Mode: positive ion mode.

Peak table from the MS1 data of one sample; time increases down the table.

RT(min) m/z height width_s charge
3.87 385.111 3.6e1 6 -
3.88 423.082 1.1e2 3 1
3.88 452.036 1.1e2 3 -
3.88 269.060 7.2e1 3 -
3.88 431.106 6.9e1 3 -
3.88 398.118 6.8e1 4 -
3.88 783.225 5.3e1 4 -
3.88 381.110 4.6e1 3 -
3.88 177.081 4.0e1 2 -
3.90 266.123 8.6e1 3 -
3.90 428.176 8.3e1 3 -
3.91 216.140 3.4e1 3 -
3.92 194.127 8.5e1 4 -
3.92 408.094 5.4e1 2 -
3.93 370.115 4.4e1 4 -
3.94 186.958 5.8e1 4 -
3.94 453.145 5.0e1 3 -
3.97 664.104 9.8e1 3 -
3.97 174.968 4.6e1 2 -
3.97 449.106 4.4e1 3 -
3.97 635.162 1.2e2 4 1
3.97 790.277 1.0e2 3 1
3.97 797.217 8.7e1 3 -
3.97 175.040 7.9e1 3 -
3.97 525.202 7.7e1 2 -
3.97 320.021 4.6e1 2 -
3.97 828.187 3.8e1 4 -
3.97 223.058 3.5e1 4 -
3.98 209.068 5.0e1 4 -
3.98 338.007 4.1e1 4 -
3.98 369.108 3.6e1 5 -
4.00 530.218 4.5e1 4 -
4.01 207.138 1.3e2 3 -
4.01 538.193 6.9e1 4 -
4.02 354.116 3.3e1 3 -
4.06 379.095 1.3e2 4 -
4.07 757.219 3.7e1 5 -
4.08 478.170 8.4e1 3 -
4.12 538.193 4.2e1 2 -
4.12 510.179 3.1e1 4 -
4.13 186.956 6.6e1 5 -
4.13 596.171 1.1e2 4 1
4.15 608.164 4.5e1 4 -
4.16 354.118 7.3e1 4 -
4.17 207.065 6.2e1 5 -
4.17 757.222 3.9e1 5 1
4.19 186.960 6.5e1 4 -
4.19 353.173 5.3e1 4 -
4.20 111.984 3.4e1 6 -
4.21 484.186 9.3e1 4 -
4.22 476.306 4.7e1 4 -
4.24 487.032 6.8e1 3 -
4.25 622.117 4.7e1 3 1
4.26 617.150 5.4e1 4 -
4.28 340.160 1.1e2 2 -
4.28 127.040 6.9e1 3 -
4.28 971.210 4.4e1 4 -
4.28 361.087 3.2e1 4 -
4.30 449.106 8.9e1 5 -
4.34 237.195 9.3e1 2 -
4.34 625.180 4.6e1 3 -
4.34 170.117 3.9e1 3 -
4.35 741.227 6.2e1 3 -
4.35 102.014 4.8e1 56 -
4.38 207.139 5.0e1 3 -
4.39 520.337 3.7e1 4 -
4.41 443.299 6.9e1 3 -
4.41 154.991 3.8e1 41 -
4.43 512.207 7.3e1 7 -
4.45 455.038 4.5e1 4 -
4.46 452.033 6.4e1 3 -
4.46 205.044 5.9e1 3 -
4.46 206.052 5.5e1 3 -
4.46 240.068 4.8e1 3 -
4.46 534.991 4.1e1 3 -
4.46 118.033 3.9e1 3 -
4.46 110.097 3.1e1 4 -
4.46 130.065 1.2e2 3 -
4.46 177.052 4.3e1 3 -
4.46 207.061 3.4e1 5 -
4.47 681.165 7.2e1 3 1
4.47 370.139 4.0e1 3 -
4.47 422.024 3.3e1 3 -
4.48 224.079 3.4e1 3 -
4.48 386.128 3.1e1 4 -
4.51 128.952 8.1e1 59 -
4.51 462.140 4.2e1 4 -
4.54 441.123 7.2e1 3 -
4.55 225.149 1.2e2 3 -
4.55 165.126 6.4e1 4 -
4.59 1157.343 7.5e1 3 -
4.59 569.088 6.0e1 5 -
4.59 1066.219 3.2e1 4 -
4.60 1211.260 1.2e2 3 1
4.60 1210.250 9.3e1 3 -
4.60 633.095 7.6e1 3 -
4.60 1065.198 7.4e1 3 -
4.60 1181.304 5.1e1 3 -
4.60 725.229 5.0e1 3 -
4.60 715.143 3.3e1 3 -
